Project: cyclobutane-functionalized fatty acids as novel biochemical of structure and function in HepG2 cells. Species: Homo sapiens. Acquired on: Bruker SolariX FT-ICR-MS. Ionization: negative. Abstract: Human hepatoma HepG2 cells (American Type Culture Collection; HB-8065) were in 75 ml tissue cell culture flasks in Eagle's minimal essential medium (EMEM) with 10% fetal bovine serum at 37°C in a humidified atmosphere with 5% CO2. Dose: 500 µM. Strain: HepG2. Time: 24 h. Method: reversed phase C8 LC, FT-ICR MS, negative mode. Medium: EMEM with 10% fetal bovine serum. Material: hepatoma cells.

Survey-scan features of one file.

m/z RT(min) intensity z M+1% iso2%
792.519 19.26 1.4e6 - - -
480.303 19.35 2.9e6 1 23 -
793.523 19.41 7.4e5 - - -
566.336 19.52 9.6e5 - - -
567.340 19.56 3.3e5 - - -
506.317 19.59 2.6e5 - - -
790.540 19.61 3.2e5 - - -
255.231 19.68 3.0e5 - - -
855.571 19.68 1.8e5 - - -
255.231 19.77 4.3e5 1 23 -
281.247 20.03 5.2e5 1 20 -
832.585 20.18 4.0e5 - - -
806.571 20.25 1.2e6 - - -
818.533 20.27 4.0e5 1 60 -
833.588 20.31 1.9e5 - - -
807.574 20.36 6.8e5 - - -
844.547 20.58 2.3e5 - - -
808.577 20.64 2.1e5 - - -
846.563 20.74 3.8e5 1 49 -
283.262 21.27 4.9e5 - - -
847.566 21.27 1.9e5 - - -
821.552 21.37 3.6e5 - - -
820.549 21.46 7.4e5 - - -
775.578 21.48 3.0e5 - - -
779.544 21.48 2.8e5 - - -
804.575 21.54 2.6e5 - - -
804.535 21.55 2.8e5 - - -
947.556 21.55 1.9e5 - - -
268.202 21.58 2.0e5 - - -
297.277 21.61 4.0e5 - - -
806.554 21.61 3.5e5 - - -
297.277 21.67 1.1e6 - - -
568.352 21.67 3.0e5 1 42 -
297.277 21.74 3.9e6 1 16 -
297.277 21.83 1.1e7 1 12 -
595.542 21.89 4.6e5 - - -
198.528 21.91 4.1e5 - - -
595.536 21.92 2.6e5 - - -
298.281 21.94 2.9e6 - - -
1082.834 21.94 3.2e5 - - -
872.541 21.94 1.9e5 1 77 -
595.556 21.95 9.3e6 1 40 9
198.528 21.95 5.3e5 3 37 -
297.278 21.97 1.3e7 1 21 2
1056.821 21.97 1.1e6 1 62 36
596.570 21.98 2.8e5 - - -
1030.807 22.00 2.0e5 - - -
1083.837 22.01 2.0e5 - - -
875.504 22.10 2.6e5 1 59 -
874.556 22.13 2.2e5 1 56 -
851.505 22.15 3.2e5 - - -
804.555 22.27 3.7e6 - - -
806.556 22.27 5.2e5 - - -
268.202 22.27 2.3e5 - - -
805.558 22.31 1.9e6 - - -
832.589 22.33 2.0e5 - - -
877.519 22.36 5.3e5 - - -
807.575 22.37 4.1e5 1 40 -
927.532 22.40 5.6e5 1 55 17
830.548 22.40 2.2e5 - - -
779.544 22.43 3.5e5 - - -
831.572 22.46 1.3e6 - - -
875.504 22.46 3.0e5 1 56 -
745.532 22.46 2.4e5 - - -
804.575 22.48 2.7e5 - - -
722.481 22.49 2.7e5 1 44 -
830.569 22.52 2.3e6 - - -
778.541 22.52 7.1e5 - - -
832.573 22.57 2.9e5 - - -
905.549 22.58 2.2e5 1 51 -
748.495 22.60 4.3e5 - - -
851.505 22.61 3.2e5 1 54 -
749.498 22.69 2.3e5 - - -
826.538 22.70 4.4e5 1 51 -
877.519 22.81 3.1e5 - - -
832.527 22.84 2.6e5 - - -
751.555 22.93 7.2e5 1 59 -
768.544 22.93 2.3e5 1 58 -
828.554 22.94 1.1e6 1 50 -
903.533 22.99 4.2e5 1 48 -
749.539 23.05 9.4e5 - - -
929.547 23.05 4.4e5 1 52 -
766.528 23.06 3.9e5 1 51 -
879.535 23.08 1.4e6 1 47 14
753.570 23.09 6.6e5 1 42 -
750.542 23.09 4.9e5 - - -
819.496 23.10 2.1e5 - - -
808.528 23.18 3.1e5 1 46 -
905.549 23.22 8.9e5 1 58 -
774.509 23.24 4.3e5 - - -
758.515 23.25 5.3e5 1 54 16
877.519 23.28 1.0e6 1 56 14
806.573 23.30 4.7e5 - - -
908.568 23.31 2.9e5 1 44 -
832.527 23.33 3.2e5 1 57 -
907.564 23.36 4.4e5 - - -
931.563 23.36 3.7e5 1 59 -
847.566 23.39 6.4e5 - - -
802.503 23.39 4.2e5 1 52 -
748.495 23.39 3.6e5 1 51 -
